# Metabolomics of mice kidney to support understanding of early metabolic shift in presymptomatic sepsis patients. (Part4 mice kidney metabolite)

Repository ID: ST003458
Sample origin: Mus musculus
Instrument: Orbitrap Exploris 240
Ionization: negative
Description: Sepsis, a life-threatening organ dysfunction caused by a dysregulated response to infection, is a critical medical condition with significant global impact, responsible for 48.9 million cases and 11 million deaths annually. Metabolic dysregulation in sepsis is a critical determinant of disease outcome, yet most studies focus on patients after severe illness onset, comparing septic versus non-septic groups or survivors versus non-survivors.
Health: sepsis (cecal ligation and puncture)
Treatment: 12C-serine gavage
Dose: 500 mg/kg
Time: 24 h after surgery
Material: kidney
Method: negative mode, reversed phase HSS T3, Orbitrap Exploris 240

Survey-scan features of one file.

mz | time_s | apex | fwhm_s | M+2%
131.035 | 69 | 7.4e5 | 3 | -
88.040 | 69 | 5.3e5 | 4 | -
191.020 | 69 | 1.2e6 | 5 | -
275.821 | 69 | 6.4e5 | 3 | -
191.067 | 69 | 5.4e5 | 3 | -
103.004 | 69 | 5.3e5 | 3 | -
231.932 | 70 | 2.3e7 | 6 | -
187.942 | 70 | 1.9e7 | 6 | -
232.931 | 70 | 2.4e6 | 6 | -
188.942 | 70 | 1.9e6 | 7 | -
157.931 | 70 | 1.4e6 | 4 | -
185.947 | 70 | 1.2e6 | 5 | -
143.952 | 70 | 1.1e6 | 4 | -
229.937 | 70 | 1.1e6 | 7 | -
233.930 | 70 | 6.1e5 | 7 | -
189.940 | 70 | 6.0e5 | 5 | -
186.934 | 70 | 5.8e5 | 6 | -
175.942 | 70 | 5.8e5 | 7 | -
141.936 | 70 | 4.7e5 | 7 | -
324.094 | 71 | 3.7e6 | 3 | -
195.051 | 71 | 2.9e7 | 3 | 1
145.062 | 71 | 2.5e6 | 3 | -
177.041 | 71 | 6.3e5 | 3 | -
118.051 | 72 | 5.6e6 | 3 | -
175.073 | 72 | 2.3e6 | 3 | -
74.025 | 72 | 9.8e5 | 3 | -
258.979 | 72 | 5.8e5 | 3 | -
225.100 | 72 | 5.3e5 | 3 | -
173.104 | 73 | 8.1e6 | 3 | -
165.041 | 73 | 3.2e6 | 5 | -
131.083 | 73 | 2.1e6 | 3 | -
245.043 | 73 | 1.9e6 | 3 | -
219.062 | 73 | 1.3e6 | 3 | -
189.052 | 73 | 8.6e5 | 3 | -
202.084 | 73 | 5.5e5 | 3 | -
146.046 | 73 | 3.3e7 | 3 | 1
128.035 | 73 | 2.6e6 | 3 | -
102.056 | 73 | 1.2e6 | 3 | -
383.100 | 73 | 1.1e6 | 3 | -
151.077 | 73 | 6.2e5 | 3 | -
385.116 | 74 | 1.7e6 | 3 | -
68.996 | 74 | 1.4e6 | 6 | -
308.984 | 74 | 5.2e5 | 2 | -
323.079 | 74 | 4.8e5 | 3 | -
126.905 | 75 | 1.3e7 | 3 | -
217.049 | 75 | 4.6e6 | 3 | 32
371.137 | 75 | 3.5e6 | 3 | 3
325.095 | 75 | 2.0e6 | 3 | -
355.105 | 75 | 1.7e6 | 3 | -
369.121 | 75 | 1.3e6 | 4 | -
370.140 | 75 | 8.2e5 | 3 | -
232.094 | 75 | 8.1e5 | 3 | -
94.981 | 75 | 6.1e5 | 3 | -
429.143 | 75 | 5.9e5 | 2 | -
135.030 | 75 | 2.1e6 | 3 | -
146.939 | 75 | 6.4e5 | 5 | -
139.985 | 76 | 7.4e6 | 3 | 8
120.013 | 76 | 1.7e6 | 3 | -
341.126 | 76 | 6.3e5 | 2 | -
300.130 | 76 | 5.6e5 | 3 | -
181.072 | 77 | 5.9e6 | 4 | 1
151.061 | 77 | 1.8e6 | 3 | -
194.103 | 77 | 1.5e6 | 3 | -
89.024 | 77 | 1.4e6 | 9 | -
179.056 | 77 | 1.2e6 | 6 | -
197.067 | 77 | 5.2e5 | 3 | -
205.083 | 78 | 1.6e6 | 3 | -
203.067 | 78 | 7.4e5 | 4 | -
215.033 | 79 | 9.7e5 | 3 | -
245.043 | 79 | 7.6e5 | 3 | -
155.874 | 79 | 7.1e5 | 3 | -
293.013 | 79 | 6.2e5 | 2 | -
275.002 | 79 | 4.8e5 | 2 | -
157.872 | 79 | 4.5e5 | 4 | -
256.059 | 79 | 3.6e6 | 3 | 31
214.997 | 79 | 1.1e6 | 2 | -
395.096 | 79 | 1.0e6 | 2 | -
161.009 | 79 | 9.4e5 | 3 | -
149.046 | 79 | 8.1e5 | 5 | -
244.142 | 79 | 6.2e5 | 3 | -
365.049 | 80 | 4.4e6 | 3 | -
347.038 | 80 | 1.4e6 | 3 | -
132.868 | 80 | 9.6e5 | 8 | -
329.028 | 80 | 6.2e5 | 3 | -
224.804 | 80 | 4.6e5 | 3 | -
185.022 | 81 | 1.2e8 | 3 | 1
371.051 | 81 | 1.6e7 | 3 | 2
406.112 | 81 | 1.0e7 | 4 | 3
231.932 | 81 | 8.3e6 | 4 | -
187.942 | 81 | 6.7e6 | 4 | -
110.985 | 81 | 4.4e6 | 3 | -
202.079 | 81 | 1.3e6 | 4 | -
279.945 | 81 | 1.2e6 | 3 | -
232.931 | 81 | 8.3e5 | 4 | -
611.000 | 81 | 8.0e5 | 2 | -
152.996 | 81 | 7.4e5 | 3 | -
284.947 | 81 | 7.0e5 | 3 | -
188.942 | 81 | 6.4e5 | 4 | -
334.076 | 81 | 5.5e5 | 7 | -
78.959 | 81 | 5.4e5 | 5 | -
260.125 | 81 | 5.3e5 | 3 | -
309.887 | 82 | 1.1e6 | 3 | -
146.939 | 82 | 8.5e5 | 17 | -
134.865 | 82 | 7.2e5 | 8 | -
311.884 | 82 | 7.0e5 | 3 | -
422.107 | 82 | 5.7e5 | 5 | -
289.115 | 83 | 6.4e5 | 3 | -
215.160 | 83 | 6.9e5 | 3 | -
189.088 | 84 | 1.9e6 | 3 | -
206.103 | 84 | 6.1e5 | 3 | -
160.842 | 85 | 8.0e5 | 5 | 106
261.073 | 85 | 6.8e5 | 3 | -
273.910 | 86 | 1.5e6 | 3 | -
275.907 | 86 | 8.3e5 | 3 | -
197.808 | 86 | 6.3e5 | 3 | -
233.078 | 86 | 5.5e5 | 3 | -
195.811 | 86 | 5.4e5 | 3 | -
215.869 | 86 | 4.9e5 | 3 | -
225.897 | 86 | 4.9e5 | 3 | -
125.873 | 86 | 4.8e5 | 3 | -
256.059 | 88 | 3.4e6 | 3 | 32
159.078 | 88 | 1.7e6 | 3 | -
219.099 | 88 | 1.1e6 | 3 | -
380.168 | 88 | 7.7e5 | 2 | -
334.076 | 89 | 2.3e6 | 3 | 2
328.037 | 89 | 8.3e5 | 3 | -
308.099 | 89 | 7.4e5 | 3 | -
220.083 | 89 | 4.6e5 | 3 | -
87.009 | 89 | 9.6e5 | 3 | -
149.046 | 90 | 7.2e5 | 3 | -
273.911 | 91 | 1.7e6 | 3 | -
275.907 | 91 | 1.0e6 | 3 | -
237.934 | 91 | 9.2e5 | 3 | -
155.874 | 91 | 4.6e5 | 4 | -
88.040 | 91 | 1.2e6 | 3 | -
178.978 | 91 | 6.7e5 | 5 | -
225.897 | 92 | 7.7e5 | 3 | -
125.873 | 92 | 6.2e5 | 3 | -
135.902 | 92 | 6.1e5 | 3 | -
215.869 | 92 | 6.0e5 | 3 | -
130.062 | 93 | 1.2e6 | 3 | -
100.934 | 93 | 5.0e5 | 3 | -
112.986 | 93 | 4.8e6 | 3 | -
247.094 | 93 | 2.8e6 | 2 | -
173.009 | 93 | 1.4e6 | 3 | -
189.088 | 93 | 1.3e6 | 3 | -
244.167 | 93 | 1.2e6 | 2 | -
274.105 | 93 | 9.3e5 | 4 | -
216.099 | 93 | 5.6e5 | 2 | -
191.020 | 93 | 4.5e5 | 3 | -
305.013 | 94 | 4.3e6 | 3 | 2
226.997 | 94 | 3.4e6 | 3 | 32
99.009 | 94 | 7.2e5 | 3 | -
166.018 | 95 | 6.9e5 | 3 | -
133.014 | 96 | 1.4e7 | 3 | 1
115.004 | 96 | 1.8e6 | 3 | -
275.089 | 97 | 8.4e5 | 3 | -
215.869 | 104 | 1.4e6 | 9 | 67
125.873 | 104 | 1.2e6 | 9 | -
127.870 | 104 | 8.1e5 | 9 | 15
205.840 | 104 | 5.3e5 | 10 | 103
235.926 | 105 | 1.8e6 | 12 | -
225.897 | 105 | 1.7e6 | 10 | -
135.902 | 105 | 1.4e6 | 10 | 30
207.931 | 105 | 6.0e5 | 11 | 2
227.894 | 105 | 5.5e5 | 9 | -
132.868 | 106 | 4.5e5 | 4 | -
178.978 | 106 | 8.1e5 | 12 | -
230.115 | 107 | 4.7e5 | 3 | -
254.982 | 108 | 7.3e5 | 3 | -
332.068 | 110 | 4.7e6 | 3 | 2
403.141 | 110 | 1.0e6 | 3 | -
217.004 | 110 | 9.8e5 | 3 | -
288.078 | 110 | 9.7e5 | 3 | -
378.073 | 110 | 9.4e5 | 3 | -
449.147 | 110 | 8.5e5 | 3 | -
262.002 | 110 | 6.7e5 | 3 | 5
270.010 | 110 | 5.1e5 | 3 | 7
260.994 | 110 | 1.1e6 | 5 | -
145.931 | 111 | 1.7e6 | 26 | 1
203.104 | 115 | 1.5e6 | 3 | -
327.969 | 115 | 5.3e5 | 3 | 59
272.173 | 115 | 5.5e5 | 3 | -
206.973 | 116 | 7.0e5 | 14 | 2
135.902 | 120 | 1.2e6 | 14 | -
215.869 | 122 | 1.4e6 | 9 | -
225.897 | 122 | 1.4e6 | 13 | 33
125.873 | 122 | 1.4e6 | 9 | -
217.866 | 122 | 9.1e5 | 9 | 18
127.870 | 122 | 8.3e5 | 9 | 15
207.837 | 122 | 6.0e5 | 8 | -
205.840 | 122 | 6.0e5 | 8 | -
171.947 | 125 | 5.7e5 | 6 | -
243.968 | 125 | 7.3e6 | 4 | -
173.963 | 125 | 1.2e6 | 4 | -
244.968 | 125 | 8.5e5 | 4 | -
155.952 | 125 | 6.0e5 | 4 | -
89.024 | 126 | 2.5e7 | 4 | 1
231.967 | 126 | 2.7e6 | 5 | 1
187.042 | 126 | 2.3e6 | 4 | 1
